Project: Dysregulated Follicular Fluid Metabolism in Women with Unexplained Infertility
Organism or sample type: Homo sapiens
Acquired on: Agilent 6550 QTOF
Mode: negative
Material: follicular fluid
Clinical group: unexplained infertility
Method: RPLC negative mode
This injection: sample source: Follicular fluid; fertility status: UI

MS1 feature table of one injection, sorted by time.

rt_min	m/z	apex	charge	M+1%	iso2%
16.75	817.5342	1.7e3	-	-	-
16.75	802.5583	1.6e3	-	-	-
16.75	819.6146	1.6e3	-	-	-
16.82	796.5436	1.8e3	-	-	-
16.89	377.2574	1.2e3	-	-	-
16.89	528.2959	1.1e3	-	-	-
16.89	177.8393	9.5e2	-	-	-
16.93	540.3304	3.9e3	1	31	13
16.93	568.3621	1.3e3	-	-	-
16.93	108.9012	1.1e3	-	-	-
16.93	614.2634	9.7e2	-	-	-
16.98	506.3243	3.9e3	1	26	-
16.98	141.8896	3.3e3	-	-	-
16.98	578.3006	2.6e3	1	31	-
16.98	143.8869	2.1e3	-	-	-
16.98	580.3097	1.5e3	-	-	-
16.98	502.2692	1.3e3	-	-	-
16.98	452.2772	1.2e3	-	-	-
16.98	564.3300	1.2e3	-	-	-
16.98	478.2937	1.1e3	-	-	-
16.98	612.2607	1.0e3	-	-	-
16.98	263.0134	8.0e2	-	-	-
16.98	128.0349	5.3e2	-	-	-
16.98	592.2582	4.6e2	-	-	-
17.02	588.2599	2.7e3	1	29	63
17.02	255.2328	1.3e3	-	-	-
17.02	141.8675	8.8e2	-	-	-
17.02	118.0291	7.7e2	-	-	-
17.02	700.1569	6.1e2	-	-	-
17.02	604.2326	5.3e2	-	-	-
17.02	666.1992	5.1e2	-	-	-
17.02	167.8348	5.1e2	-	-	-
17.06	210.9967	8.9e2	-	-	-
17.06	449.1291	8.1e2	-	-	-
17.06	288.6188	7.4e2	-	-	-
17.06	121.0287	4.9e2	-	-	-
17.06	351.1625	4.4e2	-	-	-
17.06	281.2478	4.3e2	-	-	-
17.08	246.0743	7.0e2	-	-	-
17.08	144.9909	5.2e2	-	-	-
17.08	469.0118	5.0e2	-	-	-
17.09	162.0191	1.2e3	-	-	-
17.09	235.0024	9.3e2	-	-	-
17.09	244.9851	8.6e2	-	-	-
17.09	240.7881	4.4e2	-	-	-
17.11	245.0036	8.2e2	-	-	-
17.11	231.8783	8.1e2	-	-	-
17.11	179.8409	8.0e2	-	-	-
17.11	228.8852	7.4e2	-	-	-
17.16	240.9944	7.2e2	-	-	-
17.16	154.9653	3.8e2	-	-	-
17.17	238.9935	6.3e2	-	-	-
17.17	230.8809	6.0e2	-	-	-
17.17	165.0144	4.5e2	-	-	-
17.17	232.0580	4.3e2	-	-	-
17.17	157.9069	3.8e2	-	-	-
17.19	273.0152	7.4e2	-	-	-
17.19	191.8158	5.4e2	-	-	-
17.19	463.0170	4.1e2	-	-	-
17.21	136.8620	1.7e3	-	-	-
17.21	137.0244	5.9e2	-	-	-
17.21	270.7939	3.1e2	-	-	-
17.22	211.0002	4.7e2	-	-	-
17.22	111.0078	3.8e2	-	-	-
17.22	127.0016	3.6e2	-	-	-
17.24	171.8380	7.7e2	-	-	-
17.24	264.7811	7.2e2	-	-	-
17.24	219.0035	5.3e2	-	-	-
17.24	265.8522	4.3e2	-	-	-
17.24	289.0061	4.2e2	-	-	-
17.24	146.0245	3.1e2	-	-	-
17.26	177.8433	8.4e2	-	-	-
17.26	268.7995	6.4e2	-	-	-
17.26	191.0185	5.4e2	-	-	-
17.26	314.9861	5.2e2	-	-	-
17.26	232.7993	3.9e2	-	-	-
17.26	181.8377	3.1e2	-	-	-
17.27	198.9538	1.1e3	-	-	-
17.27	264.9900	7.7e2	-	-	-
17.27	263.8517	6.4e2	-	-	-
17.27	246.9949	5.4e2	-	-	-
17.27	262.9979	5.4e2	-	-	-
17.27	349.0121	5.1e2	-	-	-
17.29	280.9888	8.1e2	-	-	-
17.29	234.7996	4.9e2	-	-	-
17.31	265.8481	4.9e2	-	-	-
17.31	240.9911	4.7e2	-	-	-
17.31	282.9801	3.8e2	-	-	-
17.34	132.8675	4.2e3	-	-	-
17.34	258.9953	5.4e2	-	-	-
17.35	266.8000	4.2e2	-	-	-
17.37	139.9535	8.8e2	-	-	-
17.37	248.9895	5.5e2	-	-	-
17.37	204.9232	4.4e2	-	-	-
17.39	148.8899	2.5e3	-	-	-
17.39	131.9363	2.0e3	-	-	-
17.39	236.8975	1.2e3	-	-	-
17.39	175.9303	7.9e2	-	-	-
17.39	202.9260	7.2e2	-	-	-
17.39	208.9857	5.6e2	-	-	-
